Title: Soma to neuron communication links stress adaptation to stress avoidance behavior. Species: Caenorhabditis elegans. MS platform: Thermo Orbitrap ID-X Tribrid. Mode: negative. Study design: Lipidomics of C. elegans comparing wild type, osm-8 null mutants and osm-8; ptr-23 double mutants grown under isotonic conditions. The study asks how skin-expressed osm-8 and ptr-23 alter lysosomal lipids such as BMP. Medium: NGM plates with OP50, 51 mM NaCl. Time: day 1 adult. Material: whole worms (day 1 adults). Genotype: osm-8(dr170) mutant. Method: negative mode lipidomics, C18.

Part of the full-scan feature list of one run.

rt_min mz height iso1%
20.23 1038.843 4.5e4 -
20.23 633.655 4.1e4 -
20.23 358.195 3.7e4 -
20.25 980.803 2.4e5 57
20.25 752.713 1.4e5 51
20.25 397.223 4.3e4 -
20.25 452.177 4.3e4 -
20.28 463.328 1.1e5 -
20.28 261.171 4.5e4 -
20.28 305.248 4.1e4 -
20.30 257.240 7.5e4 -
20.30 1036.830 6.8e4 62
20.30 314.010 5.4e4 -
20.30 255.224 3.9e4 -
20.33 1006.819 1.1e5 69
20.35 283.256 6.1e4 -
20.35 323.186 3.7e4 -
20.38 1020.834 5.8e4 77
20.38 538.349 3.9e4 -
20.38 417.340 3.7e4 -
20.40 982.819 2.3e5 60
20.40 290.969 2.0e5 -
20.40 297.280 1.1e5 -
20.40 955.780 6.7e4 64
20.40 702.596 4.2e4 -
20.43 1076.823 7.4e4 -
20.43 467.303 7.0e4 -
20.43 1024.829 6.6e4 64
20.48 468.281 7.2e4 -
20.48 527.322 3.6e4 -
20.50 311.295 9.6e4 -
20.50 255.241 3.6e4 -
20.52 466.310 1.1e5 -
20.52 1022.850 5.1e4 80
20.54 549.561 6.4e4 -
20.54 938.708 3.7e4 -
20.57 1008.835 1.2e5 65
20.57 537.346 1.1e5 -
20.57 535.546 5.8e4 -
20.59 369.283 1.2e5 -
20.59 355.249 4.1e4 -
20.61 952.723 8.5e4 55
20.61 258.023 5.8e4 -
20.61 926.708 4.3e4 -
20.64 1010.849 7.5e4 -
20.64 399.330 5.3e4 -
20.66 283.275 5.8e4 -
20.68 775.612 2.1e5 66
20.68 983.811 1.3e5 67
20.68 933.832 7.7e4 50
20.68 966.739 5.0e4 -
20.70 270.252 5.1e4 -
20.72 940.722 4.7e4 -
20.78 946.843 4.4e4 -
20.85 273.978 3.7e4 -
20.86 916.833 6.9e4 66
20.90 960.858 1.2e5 55
20.90 283.255 6.1e4 -
20.93 1011.843 6.3e4 75
20.94 263.940 5.7e4 -
20.97 901.749 7.6e4 59
21.00 283.256 4.7e4 -
21.01 287.983 4.1e4 -
21.03 915.764 6.6e4 93
21.05 944.863 6.3e4 51
21.06 287.984 4.1e4 -
21.09 288.004 5.2e4 -
21.11 368.241 5.6e4 -
21.11 903.764 3.8e4 65
21.14 917.780 4.4e4 73
21.17 929.780 8.4e4 68
21.20 287.984 4.6e4 -
21.21 943.795 1.2e5 71
21.25 957.811 6.4e4 -
21.25 311.205 4.9e4 -
21.27 283.274 4.3e4 -
21.28 931.796 6.5e4 46
21.28 250.145 5.3e4 -
21.28 288.002 4.8e4 -
21.30 484.213 4.5e4 -
21.32 289.992 1.9e5 -
21.33 350.009 1.8e5 14
21.34 283.256 7.0e4 -
21.34 288.003 5.5e4 -
21.34 961.789 4.8e4 -
21.34 960.786 4.4e4 -
21.34 958.814 4.3e4 37
21.36 289.034 8.7e4 -
21.36 305.987 7.4e4 -
21.37 287.986 5.1e4 -
21.38 289.030 1.2e5 -
21.38 971.827 8.9e4 77
21.38 310.202 2.4e5 -
21.38 974.801 6.6e4 65
21.40 1018.657 1.5e5 56
21.41 290.029 4.4e4 -
21.43 341.145 4.8e4 -
21.45 959.827 4.0e4 65
21.48 286.036 6.6e4 -
21.48 287.984 5.7e4 -
21.49 512.244 4.7e4 37
21.50 287.985 4.2e4 -
21.50 290.034 3.6e4 -
21.52 988.817 5.0e4 67
21.52 287.003 4.3e4 -
21.53 1002.832 3.6e4 71
21.54 314.010 4.1e4 -
21.55 265.947 8.1e4 -
21.55 1046.688 7.4e4 66
21.55 288.004 4.9e4 -
21.56 1195.014 4.6e4 -
21.57 301.973 4.1e4 -
21.58 432.953 9.7e4 -
21.58 256.963 4.3e4 -
21.58 263.950 2.3e5 -
21.58 976.817 4.5e4 60
21.58 255.224 3.6e4 -
21.60 341.966 1.2e5 12
21.60 990.833 5.8e4 72
21.60 1194.010 4.7e4 -
21.61 352.213 3.9e4 -
21.64 275.165 4.9e4 -
21.65 288.004 5.0e4 -
21.67 255.237 7.4e4 -
21.69 311.186 1.2e5 -
21.69 1004.848 4.0e4 -
21.71 1222.042 1.1e5 85
21.71 257.947 4.3e4 -
21.71 474.964 5.9e4 -
21.71 417.340 3.6e4 -
21.74 287.986 4.2e4 -
21.75 283.254 6.2e4 -
21.75 283.256 5.4e4 -
21.75 418.325 4.6e4 -
21.76 372.971 8.3e4 -
21.76 291.968 4.0e4 -
21.78 417.322 1.6e5 -
21.78 287.984 4.6e4 -
21.78 1018.864 4.6e4 65
21.78 468.281 3.9e4 -
21.83 683.100 8.1e4 -
21.84 1304.166 4.3e4 87
21.84 1307.139 4.2e4 96
21.86 1251.077 8.4e4 -
21.89 1250.073 9.7e4 -
21.89 283.256 4.9e4 -
21.89 1252.080 3.9e4 -
21.90 346.259 1.9e5 -
21.90 255.240 4.1e4 -
22.02 283.254 5.5e4 -
22.04 347.263 4.4e4 -
22.07 339.199 4.0e4 -
22.08 1278.104 3.7e4 -
22.09 283.255 5.3e4 -
22.09 287.986 3.9e4 -
22.10 399.329 4.8e4 -
22.13 297.989 5.3e4 -
22.14 292.192 1.1e5 -
22.14 287.984 3.8e4 -
22.22 283.255 5.3e4 -
22.23 278.184 4.0e4 -
22.23 283.277 3.9e4 -
22.27 283.254 6.2e4 -
22.31 287.985 3.9e4 -
22.32 283.255 5.9e4 -
22.44 277.181 1.6e5 -
22.45 255.241 3.8e4 -
22.46 299.201 9.7e4 -
22.47 283.254 5.9e4 -
22.50 255.241 3.6e4 -
22.50 265.148 6.3e4 -
22.52 283.256 5.4e4 -
22.60 391.305 9.1e4 -
22.61 391.315 7.9e4 -
22.64 301.217 6.2e4 -
22.67 283.255 6.1e4 -
22.67 287.984 3.8e4 -
22.67 255.224 3.6e4 -
22.71 508.357 4.6e4 -
22.74 255.240 3.9e4 -
22.75 473.218 5.9e4 -
22.77 283.277 4.6e4 -
22.78 325.184 6.3e4 -
22.80 283.255 5.4e4 -
22.80 255.224 3.6e4 -
22.83 283.260 1.5e5 -
22.83 283.274 6.7e4 -
22.83 283.255 6.2e4 -
22.83 288.005 4.1e4 -
22.96 283.255 5.4e4 -
22.96 507.354 1.3e5 -
22.97 255.241 4.0e4 -
23.08 311.168 6.8e4 -
23.11 613.559 5.2e4 -
23.11 283.256 5.1e4 -
23.13 387.955 5.4e4 -
23.14 385.314 7.1e4 -
23.21 452.328 3.7e4 -
23.24 283.260 1.5e5 -
23.24 283.277 3.8e4 -
23.28 283.256 5.8e4 -
23.35 283.260 1.4e5 -
23.36 283.274 5.1e4 -
23.43 451.324 1.2e5 -
23.43 283.254 5.8e4 -
23.43 585.528 3.6e4 44
23.45 283.256 5.6e4 -
23.52 283.256 5.1e4 -
23.61 463.345 7.6e4 -
23.81 283.254 5.9e4 -
23.84 283.254 4.6e4 -
23.84 283.260 1.3e5 -
23.87 283.256 4.9e4 -
23.92 292.025 6.3e4 -
23.94 255.154 4.0e4 -
24.04 283.273 4.3e4 -
24.04 283.260 1.4e5 -
24.12 265.048 1.6e5 -
24.12 283.256 4.9e4 -
24.21 283.274 4.3e4 -
24.36 283.274 5.4e4 -
24.37 283.255 5.2e4 -
24.45 283.273 4.5e4 -
24.60 283.255 6.0e4 -
24.63 366.270 7.5e4 -
24.74 283.255 5.5e4 -
24.83 283.274 4.7e4 -
24.87 283.274 4.3e4 -
24.91 293.050 3.6e4 -
24.94 283.255 4.9e4 -
25.00 447.270 1.1e5 -
25.05 283.274 4.0e4 -
25.12 283.256 4.5e4 -
25.22 337.236 1.8e5 -
25.23 283.273 4.1e4 -
25.26 283.274 3.7e4 -
25.27 419.239 6.6e4 -
25.34 283.274 4.3e4 -
25.37 283.953 4.5e4 -
25.37 282.975 3.7e4 -
25.40 283.255 4.7e4 -
25.44 452.016 5.9e4 -
25.44 342.994 3.9e4 -
25.50 534.019 5.0e4 -
25.63 283.255 4.6e4 -
25.64 370.013 4.4e4 -
25.69 368.042 4.3e4 -
25.70 283.256 5.4e4 -
25.74 367.038 2.1e5 -
25.79 283.274 4.1e4 -
25.80 364.978 4.0e4 -
25.84 365.956 6.8e4 -
25.86 392.975 6.7e4 -
25.87 283.273 3.9e4 -
25.89 474.978 5.3e4 -
25.89 527.446 4.0e4 -
25.90 338.239 3.9e4 -
25.92 435.314 4.2e4 -
25.94 285.035 1.6e5 -
25.94 529.273 4.6e4 -
25.95 424.997 4.3e4 -
25.99 307.997 1.1e5 -
26.11 447.959 5.5e4 -
26.15 449.041 1.5e5 -
26.18 556.981 3.8e4 -
26.32 531.044 1.1e5 -
26.32 294.987 5.4e4 -
26.33 797.040 2.3e5 -
26.33 291.007 1.9e5 -
26.33 455.013 1.8e5 -
26.33 390.000 1.8e5 -
26.33 317.977 1.8e5 -
26.33 481.982 1.6e5 -
26.33 472.003 1.6e5 13
26.33 537.016 1.4e5 -
26.33 554.006 1.4e5 -
26.33 369.997 1.3e5 -
26.33 879.043 1.3e5 -
26.33 399.979 1.2e5 -
26.33 619.019 1.0e5 -
26.33 280.978 1.0e5 -
26.33 613.047 1.0e5 -
26.33 362.981 9.7e4 -
26.33 636.009 9.0e4 -
26.33 381.009 8.5e4 -
26.33 526.988 7.9e4 -
26.33 444.984 7.5e4 -
26.33 701.022 7.3e4 -
26.33 321.018 6.9e4 -
26.33 718.013 6.0e4 -
26.33 401.005 6.0e4 -
26.33 355.995 5.8e4 -
26.33 333.192 5.6e4 -
26.33 563.985 5.5e4 -
26.33 319.002 5.2e4 -
26.33 695.050 4.9e4 -
26.33 498.019 4.7e4 -
26.33 343.212 4.5e4 -
26.33 487.254 4.3e4 -
26.33 608.992 4.3e4 -
26.33 545.015 4.1e4 -
26.33 777.053 3.8e4 -
26.33 393.213 3.8e4 -
26.33 517.265 3.8e4 -
26.33 503.249 3.7e4 -
26.36 373.010 2.3e5 -
26.36 839.028 2.1e5 -
26.36 480.985 1.8e5 -
26.36 398.982 1.6e5 -
26.36 316.979 1.5e5 -
26.36 391.197 1.4e5 24
26.36 407.192 1.4e5 -
26.36 299.006 1.3e5 -
26.36 485.003 1.2e5 -
26.36 567.006 1.1e5 -
26.36 403.021 1.0e5 -
26.36 403.000 1.0e5 -
26.36 435.223 1.0e5 -
26.36 461.239 9.5e4 -
26.36 465.234 9.3e4 -
26.36 562.988 8.7e4 -
26.36 477.234 8.6e4 -
26.36 475.254 8.2e4 -
26.36 419.192 8.2e4 -
26.36 389.218 7.7e4 -
26.36 395.192 7.7e4 -
26.36 350.160 7.6e4 33
26.36 445.244 7.4e4 -
26.36 491.249 7.0e4 -
26.36 463.012 7.0e4 -
26.36 433.244 7.0e4 -
26.36 320.997 6.9e4 -
26.36 535.276 6.9e4 -
26.36 463.218 6.9e4 -
26.36 361.223 6.6e4 -
26.36 400.976 6.6e4 -
26.36 477.270 6.4e4 -
26.36 485.024 6.4e4 -
26.36 453.234 6.4e4 -
26.36 318.974 6.3e4 -
26.36 505.265 6.1e4 -
26.36 255.048 6.0e4 -
26.36 493.265 5.9e4 -
26.36 459.259 5.9e4 -
26.36 567.027 5.7e4 -
26.36 421.207 5.7e4 -
26.36 482.979 5.7e4 -
26.36 539.271 5.6e4 -
26.36 519.281 5.4e4 -
26.36 507.281 5.2e4 -
26.36 649.009 5.1e4 -
26.36 473.275 5.1e4 -
26.36 283.028 4.8e4 -
26.36 437.239 4.8e4 -
26.36 521.260 4.7e4 -
26.36 509.260 4.6e4 -
26.36 493.229 4.6e4 -
26.36 523.276 4.5e4 -
26.36 451.218 4.3e4 -
26.36 551.271 4.3e4 -
26.36 549.292 4.3e4 -
26.36 435.259 4.3e4 -
26.36 533.296 4.2e4 -
26.36 551.307 4.1e4 -
26.36 547.312 4.1e4 -
26.36 527.270 4.1e4 -
26.36 457.244 3.9e4 -
26.36 567.302 3.9e4 -
26.36 475.291 3.9e4 -
26.36 483.008 3.8e4 -
26.36 399.238 3.8e4 -
26.36 447.260 3.8e4 -
26.36 772.999 3.7e4 -
26.36 463.255 3.7e4 -
26.36 690.995 3.7e4 -
26.36 649.029 3.7e4 -
26.36 417.249 3.6e4 -
26.36 421.244 3.6e4 -
26.38 757.026 2.5e5 -
26.38 511.017 1.5e5 -
26.38 799.014 1.1e5 40
26.38 841.002 1.0e5 -
26.38 449.239 1.0e5 -
26.38 379.197 9.7e4 -
26.38 489.270 7.5e4 -
26.38 481.229 7.0e4 -
26.38 349.186 5.3e4 -
26.38 377.218 5.1e4 -
26.38 475.218 4.7e4 -
26.38 503.286 4.4e4 -
26.38 373.223 4.2e4 -
26.38 491.286 3.9e4 -
26.41 305.059 4.8e4 -
26.41 656.996 3.6e4 -
26.43 427.018 1.0e5 14
26.43 345.015 1.0e5 -
26.43 509.021 7.2e4 -
26.43 610.960 5.7e4 -
26.43 574.993 4.2e4 -
26.45 364.951 2.2e5 -
